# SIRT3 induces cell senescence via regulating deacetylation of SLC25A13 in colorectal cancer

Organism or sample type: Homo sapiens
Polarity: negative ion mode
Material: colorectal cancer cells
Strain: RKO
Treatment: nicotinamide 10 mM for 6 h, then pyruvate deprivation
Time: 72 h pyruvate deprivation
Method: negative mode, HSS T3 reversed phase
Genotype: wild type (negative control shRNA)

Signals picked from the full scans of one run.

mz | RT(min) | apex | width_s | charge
952.3283 | 0.73 | 5.6e5 | 3 | -
510.8790 | 0.73 | 5.5e5 | 4 | -
680.3801 | 0.73 | 5.2e5 | 3 | -
994.3092 | 0.73 | 5.1e5 | 3 | -
926.3233 | 0.73 | 4.8e5 | 3 | -
824.9689 | 0.73 | 3.4e5 | 3 | -
747.8662 | 0.75 | 1.8e6 | 3 | 1
382.9182 | 0.75 | 1.6e6 | 4 | -
895.3392 | 0.75 | 1.6e6 | 3 | -
450.9053 | 0.75 | 1.5e6 | 3 | -
951.8280 | 0.75 | 1.4e6 | 3 | 1
726.8743 | 0.75 | 1.3e6 | 3 | -
586.8793 | 0.75 | 1.3e6 | 3 | -
96.8363 | 0.75 | 1.3e6 | 6 | -
857.8333 | 0.75 | 1.1e6 | 3 | -
810.8336 | 0.75 | 1.1e6 | 3 | -
722.8553 | 0.75 | 1.0e6 | 3 | -
985.8220 | 0.75 | 8.8e5 | 3 | -
578.8667 | 0.75 | 7.4e5 | 3 | -
402.9074 | 0.75 | 6.7e5 | 4 | -
862.8491 | 0.75 | 6.6e5 | 3 | -
748.3672 | 0.75 | 6.5e5 | 3 | 2
621.0076 | 0.75 | 5.6e5 | 3 | -
756.9821 | 0.75 | 4.8e5 | 3 | -
1020.3148 | 0.75 | 3.1e5 | 3 | -
196.9454 | 0.76 | 9.9e5 | 4 | -
484.8691 | 0.76 | 6.1e5 | 4 | -
102.9548 | 0.78 | 1.9e6 | 4 | -
374.9050 | 0.79 | 1.8e6 | 3 | -
308.9150 | 0.79 | 1.4e6 | 3 | -
240.9275 | 0.81 | 2.0e6 | 4 | -
418.7717 | 0.81 | 1.6e6 | 3 | -
420.7688 | 0.81 | 1.6e6 | 3 | -
422.7659 | 0.81 | 1.4e6 | 3 | -
476.7300 | 0.81 | 1.2e6 | 3 | -
396.7901 | 0.81 | 1.1e6 | 4 | -
238.8616 | 0.81 | 1.1e6 | 3 | -
400.7841 | 0.81 | 7.3e5 | 3 | -
308.8002 | 0.81 | 7.1e5 | 3 | -
402.7774 | 0.82 | 2.1e6 | 3 | -
468.6774 | 0.82 | 1.7e6 | 3 | -
410.7194 | 0.82 | 1.7e6 | 3 | -
586.5921 | 0.82 | 1.6e6 | 3 | -
354.7582 | 0.82 | 1.5e6 | 3 | -
572.6151 | 0.82 | 1.5e6 | 3 | -
478.7273 | 0.82 | 1.5e6 | 3 | -
118.9289 | 0.82 | 1.5e6 | 3 | -
450.7077 | 0.82 | 1.5e6 | 3 | -
480.7240 | 0.82 | 1.5e6 | 3 | -
420.7480 | 0.82 | 1.4e6 | 3 | -
296.8202 | 0.82 | 1.3e6 | 5 | -
368.7563 | 0.82 | 1.2e6 | 4 | -
244.8756 | 0.82 | 1.1e6 | 3 | -
310.7975 | 0.82 | 9.4e5 | 6 | -
526.6368 | 0.82 | 8.8e5 | 3 | -
156.8760 | 0.82 | 7.9e5 | 4 | -
252.8388 | 0.82 | 5.7e5 | 3 | -
512.6595 | 0.83 | 1.9e6 | 3 | -
340.7810 | 0.83 | 1.9e6 | 3 | -
456.6987 | 0.83 | 1.7e6 | 3 | -
568.6209 | 0.83 | 1.6e6 | 3 | -
470.6747 | 0.83 | 1.5e6 | 3 | -
226.8149 | 0.83 | 1.5e6 | 5 | -
398.7870 | 0.83 | 1.4e6 | 5 | -
412.7165 | 0.83 | 1.3e6 | 3 | -
398.7393 | 0.83 | 1.2e6 | 3 | -
530.6511 | 0.83 | 9.8e5 | 3 | -
189.0032 | 0.83 | 8.6e5 | 3 | -
380.7390 | 0.83 | 8.0e5 | 3 | -
472.6726 | 0.83 | 7.1e5 | 3 | -
388.7109 | 0.85 | 2.0e6 | 3 | -
382.7197 | 0.85 | 2.0e6 | 3 | -
408.7430 | 0.85 | 1.9e6 | 5 | -
528.6540 | 0.85 | 1.9e6 | 4 | -
526.6569 | 0.85 | 1.8e6 | 3 | -
564.5825 | 0.85 | 1.6e6 | 3 | -
460.6463 | 0.85 | 1.6e6 | 4 | -
402.6876 | 0.85 | 1.5e6 | 4 | -
400.6905 | 0.85 | 1.5e6 | 4 | -
404.7319 | 0.85 | 1.4e6 | 5 | -
288.7680 | 0.85 | 1.3e6 | 4 | -
810.3939 | 0.85 | 1.3e6 | 3 | -
520.6016 | 0.85 | 1.3e6 | 3 | -
446.7172 | 0.85 | 1.3e6 | 3 | -
466.7014 | 0.85 | 1.3e6 | 3 | -
794.4197 | 0.85 | 1.2e6 | 3 | -
516.6073 | 0.85 | 1.2e6 | 3 | -
586.6123 | 0.85 | 1.2e6 | 3 | -
574.5656 | 0.85 | 1.2e6 | 4 | -
224.8178 | 0.85 | 1.2e6 | 4 | -
508.6671 | 0.85 | 1.1e6 | 4 | -
274.7911 | 0.85 | 1.1e6 | 4 | -
168.8558 | 0.85 | 1.0e6 | 3 | -
402.7349 | 0.85 | 1.0e6 | 8 | -
484.6715 | 0.85 | 9.5e5 | 3 | -
426.7136 | 0.85 | 9.4e5 | 3 | -
796.4163 | 0.85 | 8.9e5 | 3 | -
542.6306 | 0.85 | 8.5e5 | 3 | -
544.6271 | 0.85 | 8.0e5 | 3 | -
126.0013 | 0.85 | 7.7e5 | 3 | -
530.6985 | 0.85 | 7.3e5 | 5 | -
269.9285 | 0.85 | 7.1e5 | 3 | -
470.7431 | 0.85 | 6.9e5 | 4 | -
257.9249 | 0.85 | 6.9e5 | 7 | -
191.9844 | 0.85 | 6.8e5 | 6 | -
94.9263 | 0.85 | 6.5e5 | 3 | -
371.8446 | 0.85 | 5.0e5 | 4 | -
329.9647 | 0.85 | 4.7e5 | 4 | -
504.6754 | 0.86 | 1.6e6 | 4 | -
346.7738 | 0.86 | 1.5e6 | 6 | -
458.6493 | 0.86 | 1.2e6 | 3 | -
131.0807 | 0.86 | 1.2e6 | 4 | -
286.8183 | 0.86 | 1.1e6 | 9 | -
344.7766 | 0.86 | 1.1e6 | 8 | -
406.7291 | 0.86 | 1.0e6 | 5 | -
211.9693 | 0.86 | 1.0e6 | 5 | -
255.9280 | 0.86 | 1.0e6 | 8 | -
448.7609 | 0.86 | 9.6e5 | 3 | -
166.8587 | 0.86 | 9.5e5 | 7 | -
348.7710 | 0.86 | 7.1e5 | 6 | -
315.8833 | 0.86 | 4.8e5 | 6 | -
206.0655 | 0.87 | 1.7e6 | 3 | -
403.8548 | 0.87 | 1.6e6 | 3 | -
272.0060 | 0.87 | 1.4e6 | 5 | -
380.9364 | 0.87 | 1.2e6 | 3 | -
261.1080 | 0.87 | 9.3e5 | 4 | -
309.0456 | 0.89 | 1.9e6 | 2 | -
514.9785 | 0.89 | 1.9e6 | 2 | -
168.0414 | 0.89 | 1.9e6 | 7 | -
395.0197 | 0.89 | 1.9e6 | 2 | -
287.9381 | 0.89 | 1.8e6 | 3 | -
313.0430 | 0.89 | 1.7e6 | 7 | -
259.9694 | 0.89 | 1.7e6 | 6 | -
523.8604 | 0.89 | 1.7e6 | 4 | -
293.0414 | 0.89 | 1.6e6 | 2 | -
236.0762 | 0.89 | 1.6e6 | 3 | -
585.8601 | 0.89 | 1.6e6 | 3 | -
474.9600 | 0.89 | 1.6e6 | 2 | -
309.9668 | 0.89 | 1.5e6 | 3 | -
243.0374 | 0.89 | 1.5e6 | 3 | -
174.0440 | 0.89 | 1.5e6 | 3 | -
319.9203 | 0.89 | 1.4e6 | 4 | -
403.1471 | 0.89 | 1.4e6 | 2 | -
334.0060 | 0.89 | 1.4e6 | 3 | -
350.0292 | 0.89 | 1.3e6 | 3 | -
265.0196 | 0.89 | 1.3e6 | 7 | -
412.0296 | 0.89 | 1.3e6 | 2 | -
467.8990 | 0.89 | 1.2e6 | 4 | -
221.9741 | 0.89 | 1.2e6 | 4 | -
352.0268 | 0.89 | 1.0e6 | 3 | -
301.9147 | 0.89 | 1.0e6 | 3 | -
176.0411 | 0.89 | 1.0e6 | 3 | -
280.0345 | 0.89 | 1.0e6 | 2 | -
272.0530 | 0.89 | 9.8e5 | 6 | -
367.9253 | 0.89 | 9.6e5 | 3 | -
199.9660 | 0.89 | 8.5e5 | 9 | -
220.0310 | 0.89 | 7.1e5 | 6 | -
170.9004 | 0.90 | 2.1e6 | 7 | -
358.0062 | 0.90 | 2.0e6 | 5 | -
251.9878 | 0.90 | 1.7e6 | 6 | -
361.9177 | 0.90 | 1.5e6 | 4 | -
252.8563 | 0.90 | 1.4e6 | 5 | -
325.9589 | 0.90 | 1.4e6 | 4 | -
303.9592 | 0.90 | 1.4e6 | 4 | -
267.0710 | 0.90 | 1.3e6 | 6 | -
525.8573 | 0.90 | 1.2e6 | 4 | -
237.9873 | 0.90 | 1.1e6 | 5 | -
346.9901 | 0.90 | 9.1e5 | 7 | -
340.0400 | 0.90 | 9.0e5 | 4 | -
317.9278 | 0.90 | 8.2e5 | 7 | -
216.0264 | 0.90 | 8.0e5 | 5 | -
421.8732 | 0.90 | 7.3e5 | 3 | -
247.0558 | 0.92 | 1.8e6 | 6 | -
216.8795 | 0.92 | 1.7e6 | 9 | -
483.9386 | 0.92 | 1.7e6 | 3 | -
625.8788 | 0.92 | 1.5e6 | 3 | -
253.0487 | 0.92 | 1.5e6 | 8 | -
290.9642 | 0.92 | 1.4e6 | 7 | -
142.9732 | 0.92 | 1.1e6 | 7 | -
348.8181 | 0.92 | 1.1e6 | 4 | -
339.9357 | 0.92 | 9.3e5 | 4 | -
410.8185 | 0.92 | 8.3e5 | 3 | -
80.9614 | 0.92 | 8.2e5 | 3 | -
126.9031 | 0.92 | 7.0e5 | 4 | -
397.8943 | 0.92 | 5.5e5 | 3 | -
357.9462 | 0.92 | 5.5e5 | 4 | -
539.9644 | 0.92 | 5.1e5 | 6 | -
316.9796 | 0.93 | 1.9e6 | 6 | -
554.8207 | 0.93 | 1.4e6 | 3 | -
576.8025 | 0.93 | 1.2e6 | 4 | -
312.8595 | 0.93 | 1.1e6 | 4 | -
352.8596 | 0.93 | 1.0e6 | 3 | -
394.7966 | 0.93 | 9.8e5 | 6 | -
512.7580 | 0.93 | 8.7e5 | 4 | -
346.0891 | 0.93 | 8.6e5 | 3 | -
350.8152 | 0.93 | 8.5e5 | 4 | -
532.8388 | 0.93 | 8.5e5 | 3 | -
210.0270 | 0.93 | 8.4e5 | 7 | -
197.0206 | 0.93 | 7.2e5 | 6 | -
228.8594 | 0.93 | 7.2e5 | 7 | -
218.9312 | 0.93 | 6.8e5 | 3 | -
452.7551 | 0.93 | 6.7e5 | 6 | -
278.8574 | 0.93 | 5.4e5 | 3 | -
412.8806 | 0.94 | 2.0e6 | 6 | -
292.9223 | 0.94 | 2.0e6 | 4 | -
88.9861 | 0.94 | 1.8e6 | 5 | -
378.9796 | 0.94 | 1.8e6 | 4 | -
134.8928 | 0.94 | 1.8e6 | 14 | -
396.8408 | 0.94 | 1.8e6 | 4 | -
220.0812 | 0.94 | 1.7e6 | 5 | -
450.7581 | 0.94 | 1.6e6 | 9 | -
256.8754 | 0.94 | 1.5e6 | 4 | -
228.9636 | 0.94 | 1.5e6 | 6 | -
232.9010 | 0.94 | 1.4e6 | 5 | -
398.0240 | 0.94 | 1.4e6 | 7 | -
514.8027 | 0.94 | 1.4e6 | 3 | -
310.8626 | 0.94 | 1.4e6 | 5 | -
454.7997 | 0.94 | 1.4e6 | 3 | -
356.9980 | 0.94 | 1.3e6 | 5 | -
98.9719 | 0.94 | 1.2e6 | 7 | -
342.8730 | 0.94 | 1.1e6 | 7 | -
358.0529 | 0.94 | 1.0e6 | 6 | -
268.9822 | 0.94 | 9.7e5 | 6 | -
330.0582 | 0.94 | 9.3e5 | 11 | -
138.9128 | 0.94 | 8.2e5 | 4 | -
261.8040 | 0.94 | 7.4e5 | 3 | -
318.9767 | 0.94 | 7.4e5 | 6 | -
406.7765 | 0.94 | 7.2e5 | 5 | -
408.7737 | 0.94 | 6.7e5 | 5 | -
296.8675 | 0.94 | 6.5e5 | 4 | -
416.8261 | 0.94 | 6.2e5 | 4 | -
110.9834 | 0.94 | 6.0e5 | 15 | -
334.0612 | 0.94 | 5.3e5 | 7 | -
286.9693 | 0.94 | 5.3e5 | 8 | -
241.0106 | 0.94 | 5.0e5 | 18 | -
472.8175 | 0.94 | 4.9e5 | 3 | -
258.0371 | 0.94 | 4.8e5 | 8 | -
96.9368 | 0.94 | 4.5e5 | 13 | -
498.9385 | 0.94 | 4.1e5 | 3 | -
82.9523 | 0.96 | 1.4e6 | 3 | -
234.0137 | 0.96 | 1.4e6 | 5 | -
158.8449 | 0.96 | 8.4e5 | 21 | -
336.0468 | 0.96 | 5.3e5 | 3 | -
158.9236 | 0.96 | 4.4e5 | 6 | -
260.0876 | 0.97 | 2.1e6 | 3 | -
217.0815 | 0.97 | 2.0e6 | 4 | -
233.0765 | 0.97 | 1.9e6 | 4 | -
346.0706 | 0.97 | 1.8e6 | 3 | -
202.0705 | 0.97 | 1.7e6 | 3 | -
218.0655 | 0.97 | 1.6e6 | 3 | -
290.0870 | 0.97 | 1.4e6 | 3 | -
266.0869 | 0.97 | 1.3e6 | 4 | -
274.0322 | 0.97 | 1.2e6 | 4 | -
316.0246 | 0.97 | 1.1e6 | 3 | -
760.2599 | 0.97 | 7.7e5 | 5 | -
136.8898 | 0.97 | 7.5e5 | 12 | -
192.9888 | 0.97 | 6.7e5 | 6 | -
283.9517 | 0.97 | 2.5e5 | 5 | -
644.0263 | 0.99 | 2.1e6 | 3 | -
404.0126 | 0.99 | 1.9e6 | 3 | -
460.0261 | 0.99 | 1.7e6 | 3 | -
347.0386 | 0.99 | 1.7e6 | 3 | -
188.0190 | 0.99 | 1.4e6 | 3 | -
466.0124 | 0.99 | 1.2e6 | 3 | -
308.9768 | 0.99 | 1.1e6 | 4 | -
601.0067 | 0.99 | 1.0e6 | 4 | -
442.0009 | 0.99 | 1.0e6 | 3 | -
540.9626 | 0.99 | 9.7e5 | 3 | -
229.0464 | 0.99 | 8.9e5 | 6 | -
190.0162 | 0.99 | 8.9e5 | 3 | -
341.0376 | 0.99 | 8.1e5 | 3 | -
581.0303 | 0.99 | 8.1e5 | 3 | -
285.9966 | 0.99 | 6.9e5 | 5 | -
250.0198 | 0.99 | 6.6e5 | 3 | -
500.9441 | 0.99 | 6.0e5 | 5 | -
326.0955 | 0.99 | 3.3e5 | 3 | -
824.0070 | 1.00 | 1.9e6 | 3 | -
420.0067 | 1.00 | 1.5e6 | 8 | -
354.1026 | 1.00 | 1.2e6 | 6 | -
805.9696 | 1.00 | 1.1e6 | 4 | -
391.0151 | 1.00 | 9.0e5 | 5 | -
347.9960 | 1.00 | 8.9e5 | 6 | -
745.9680 | 1.00 | 8.0e5 | 3 | -
162.9762 | 1.00 | 6.2e5 | 6 | -
343.9549 | 1.00 | 5.9e5 | 6 | -
281.9549 | 1.00 | 5.8e5 | 3 | -
124.9991 | 1.01 | 1.9e6 | 3 | -
116.0334 | 1.01 | 1.6e6 | 124 | -
845.9882 | 1.01 | 1.4e6 | 3 | -
867.9707 | 1.01 | 1.1e6 | 4 | -
201.0001 | 1.01 | 4.6e5 | 3 | -
144.0284 | 1.01 | 3.1e5 | 6 | -
350.9485 | 1.03 | 2.1e6 | 5 | -
80.9730 | 1.03 | 2.0e6 | 11 | -
206.0000 | 1.03 | 1.9e6 | 9 | -
310.9305 | 1.03 | 1.7e6 | 7 | -
248.9302 | 1.03 | 1.6e6 | 5 | -
270.9123 | 1.03 | 1.6e6 | 5 | -
332.9122 | 1.03 | 1.5e6 | 5 | -
316.9796 | 1.03 | 1.3e6 | 10 | -
214.9504 | 1.03 | 1.3e6 | 5 | -
302.0479 | 1.03 | 1.2e6 | 4 | -
272.9094 | 1.03 | 1.1e6 | 4 | -
259.8749 | 1.03 | 1.1e6 | 6 | -
250.9273 | 1.03 | 1.0e6 | 4 | -
310.9987 | 1.03 | 8.9e5 | 3 | -
390.8709 | 1.03 | 8.6e5 | 4 | -
470.9069 | 1.03 | 8.2e5 | 5 | -
408.9749 | 1.03 | 7.5e5 | 3 | -
312.9276 | 1.03 | 7.1e5 | 3 | -
492.8893 | 1.03 | 7.0e5 | 5 | -
430.8887 | 1.03 | 6.1e5 | 4 | -
368.8889 | 1.03 | 5.6e5 | 5 | -
330.8680 | 1.03 | 5.6e5 | 3 | -
452.8707 | 1.03 | 5.3e5 | 4 | -
220.8697 | 1.03 | 4.6e5 | 5 | -
370.8857 | 1.03 | 4.4e5 | 8 | -
357.9461 | 1.03 | 4.3e5 | 6 | -
318.9953 | 1.03 | 4.1e5 | 3 | -
392.8678 | 1.03 | 3.8e5 | 5 | -
407.9430 | 1.03 | 3.4e5 | 6 | -
514.8707 | 1.03 | 3.3e5 | 4 | -
498.9385 | 1.03 | 3.3e5 | 4 | -
354.0709 | 1.03 | 3.1e5 | 12 | -
196.9492 | 1.03 | 3.0e5 | 8 | -
267.0348 | 1.03 | 2.9e5 | 3 | -
350.7846 | 1.03 | 2.8e5 | 7 | -
257.8779 | 1.04 | 1.6e6 | 6 | -
153.8667 | 1.04 | 1.1e6 | 11 | -
82.9701 | 1.04 | 9.5e5 | 11 | -
293.8547 | 1.04 | 8.5e5 | 4 | -
295.8513 | 1.04 | 7.5e5 | 5 | -
336.0497 | 1.04 | 7.4e5 | 13 | -
254.9010 | 1.04 | 7.0e5 | 10 | -
155.8638 | 1.04 | 6.8e5 | 8 | -
292.8263 | 1.04 | 5.6e5 | 7 | -
340.9879 | 1.04 | 5.5e5 | 12 | -
288.8154 | 1.04 | 5.0e5 | 10 | -
294.8231 | 1.04 | 4.8e5 | 7 | -
476.9564 | 1.04 | 4.6e5 | 3 | -
387.0084 | 1.04 | 4.0e5 | 7 | -
512.7578 | 1.04 | 4.0e5 | 6 | -
172.8977 | 1.04 | 3.9e5 | 9 | -
443.9203 | 1.04 | 3.8e5 | 7 | -
436.9384 | 1.04 | 3.8e5 | 5 | -
374.9378 | 1.04 | 3.7e5 | 7 | -
96.9984 | 1.04 | 3.7e5 | 9 | -
354.8262 | 1.04 | 3.5e5 | 6 | -
388.9409 | 1.04 | 3.3e5 | 10 | -
228.8594 | 1.04 | 3.3e5 | 11 | -
224.9768 | 1.04 | 3.2e5 | 8 | -
365.0005 | 1.04 | 3.1e5 | 5 | -
206.9454 | 1.04 | 2.9e5 | 4 | -
136.9158 | 1.06 | 1.5e6 | 12 | -
385.9622 | 1.06 | 7.1e5 | 10 | -
388.7584 | 1.06 | 6.4e5 | 11 | -
96.9709 | 1.06 | 5.8e5 | 8 | -
290.8599 | 1.06 | 5.2e5 | 8 | -
80.9614 | 1.06 | 5.1e5 | 6 | -
346.7737 | 1.06 | 4.9e5 | 8 | -
265.0196 | 1.06 | 4.7e5 | 3 | -
243.9649 | 1.06 | 4.6e5 | 10 | -
452.7552 | 1.06 | 4.2e5 | 5 | -
514.8023 | 1.06 | 4.0e5 | 8 | -
348.9697 | 1.06 | 3.9e5 | 4 | -
285.9409 | 1.06 | 3.4e5 | 6 | -
510.7613 | 1.06 | 3.3e5 | 6 | -
319.0423 | 1.06 | 3.3e5 | 4 | -
348.9224 | 1.06 | 3.3e5 | 7 | -
286.9225 | 1.06 | 3.3e5 | 12 | -
296.8676 | 1.06 | 3.1e5 | 4 | -
209.8070 | 1.06 | 3.0e5 | 5 | -
292.8571 | 1.06 | 3.0e5 | 4 | -
334.0062 | 1.06 | 2.9e5 | 5 | -
80.9150 | 1.06 | 2.6e5 | 13 | -
187.0708 | 1.07 | 1.0e6 | 7 | -
275.0161 | 1.07 | 8.3e5 | 14 | -
396.8409 | 1.07 | 6.0e5 | 10 | -
448.7610 | 1.07 | 5.8e5 | 8 | -
283.9439 | 1.07 | 5.8e5 | 12 | -
390.7553 | 1.07 | 5.0e5 | 11 | -
286.8183 | 1.07 | 4.7e5 | 11 | -
326.7585 | 1.07 | 3.8e5 | 9 | -
244.9400 | 1.07 | 3.6e5 | 10 | -
318.8752 | 1.07 | 3.5e5 | 8 | -
163.8377 | 1.07 | 3.4e5 | 19 | -
84.9493 | 1.07 | 3.3e5 | 10 | -
260.9780 | 1.07 | 3.0e5 | 6 | -
317.9280 | 1.07 | 3.0e5 | 5 | -
352.7818 | 1.07 | 3.0e5 | 7 | -
326.9874 | 1.07 | 2.9e5 | 8 | -
505.9207 | 1.07 | 2.9e5 | 8 | -
344.7764 | 1.07 | 2.7e5 | 8 | -
381.9204 | 1.07 | 2.6e5 | 7 | -
317.9956 | 1.07 | 2.5e5 | 5 | -
226.8149 | 1.07 | 2.4e5 | 7 | -
258.8723 | 1.07 | 2.4e5 | 5 | -
149.0437 | 1.07 | 2.2e5 | 11 | -
252.9039 | 1.09 | 1.8e6 | 12 | -
174.8378 | 1.09 | 1.8e6 | 12 | -
